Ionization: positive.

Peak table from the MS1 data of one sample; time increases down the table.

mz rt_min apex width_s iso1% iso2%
633.623 16.08 2.4e1 5 - -
527.548 16.08 1.5e1 4 - -
761.714 16.08 1.3e1 4 - -
513.524 16.08 1.3e1 4 - -
331.220 16.08 9.4e0 7 - -
510.505 16.09 4.7e1 8 - -
567.566 16.09 3.6e1 11 - -
617.588 16.09 3.1e1 5 - -
938.592 16.09 2.9e1 3 - -
570.600 16.09 2.8e1 6 - -
715.211 16.09 1.6e1 3 - -
621.619 16.10 5.1e1 8 - -
605.567 16.10 4.3e1 4 - -
615.573 16.10 2.9e1 5 - -
678.470 16.10 1.0e1 5 - -
184.992 16.11 4.8e1 5 - -
143.965 16.11 4.5e1 14 - -
589.556 16.11 3.7e1 10 - -
549.519 16.11 3.0e1 22 - -
525.516 16.11 2.9e1 13 - -
535.507 16.11 2.4e1 10 - -
561.514 16.11 2.4e1 3 - -
313.235 16.11 2.2e1 4 - -
712.674 16.11 1.9e1 3 - -
136.023 16.11 1.8e1 10 - -
661.647 16.12 3.6e1 4 - -
577.542 16.12 3.5e1 6 - -
429.321 16.12 1.7e1 8 - -
616.580 16.13 5.0e1 6 - -
656.621 16.13 3.0e1 9 - -
546.508 16.13 2.7e1 8 - -
663.463 16.13 2.4e1 8 - -
571.494 16.13 1.3e1 5 - -
630.596 16.13 4.9e1 5 - -
591.571 16.13 4.7e1 13 - -
553.550 16.13 3.7e1 11 - -
537.523 16.13 3.6e1 17 - -
339.353 16.13 2.1e1 7 - -
927.266 16.13 1.9e1 2 - -
273.177 16.13 1.9e1 5 - -
691.703 16.13 1.7e1 3 - -
371.286 16.13 1.4e1 5 - -
569.472 16.13 8.3e0 4 - -
554.571 16.14 5.1e1 13 - -
540.545 16.14 4.0e1 7 - -
574.538 16.14 3.9e1 17 - -
182.198 16.14 3.0e1 5 - -
186.985 16.14 2.6e1 3 - -
589.542 16.14 2.4e1 4 - -
112.086 16.14 1.9e1 4 - -
709.479 16.14 1.2e1 6 - -
486.513 16.14 1.2e1 4 - -
101.507 16.14 1.1e1 6 - -
589.440 16.14 9.4e0 4 - -
660.647 16.15 4.7e1 8 - -
662.650 16.15 4.6e1 5 - -
605.585 16.15 4.3e1 4 - -
581.584 16.15 4.1e1 9 - -
628.583 16.15 3.4e1 7 - -
141.000 16.15 2.7e1 5 - -
401.289 16.15 2.5e1 7 - -
518.465 16.15 2.2e1 12 - -
637.417 16.15 1.5e1 4 - -
705.711 16.15 1.5e1 5 - -
610.620 16.16 4.7e1 5 59 -
526.537 16.16 4.1e1 19 45 -
688.665 16.16 4.1e1 8 - -
560.519 16.16 3.8e1 26 - -
692.708 16.16 2.9e1 6 - -
643.593 16.16 2.3e1 4 - -
509.489 16.16 2.0e1 6 - -
507.450 16.16 1.9e1 5 - -
102.133 16.16 1.7e1 5 - -
732.730 16.16 1.5e1 6 - -
579.562 16.17 4.6e1 8 - -
536.527 16.17 3.7e1 4 - -
649.651 16.17 3.6e1 6 - -
483.459 16.17 9.5e0 4 - -
607.602 16.18 4.6e1 14 - -
588.559 16.18 3.8e1 4 - -
534.506 16.18 3.5e1 12 - -
146.987 16.18 3.2e1 9 - -
653.689 16.18 1.7e1 3 - -
700.548 16.18 1.3e1 4 - -
602.568 16.18 4.6e1 15 - -
512.520 16.18 3.0e1 6 47 -
182.962 16.18 2.6e1 4 - -
586.549 16.18 2.5e1 7 - -
413.272 16.18 2.2e1 5 - -
726.703 16.18 1.7e1 6 - -
631.595 16.19 4.0e1 17 - -
638.662 16.19 3.6e1 3 - -
600.556 16.19 3.5e1 4 - -
445.321 16.19 2.6e1 3 - -
932.640 16.19 1.8e1 4 - -
250.183 16.19 1.6e1 4 - -
623.634 16.20 4.1e1 3 - -
587.535 16.20 2.8e1 9 - -
103.959 16.20 2.5e1 25 - -
525.515 16.20 2.2e1 4 - -
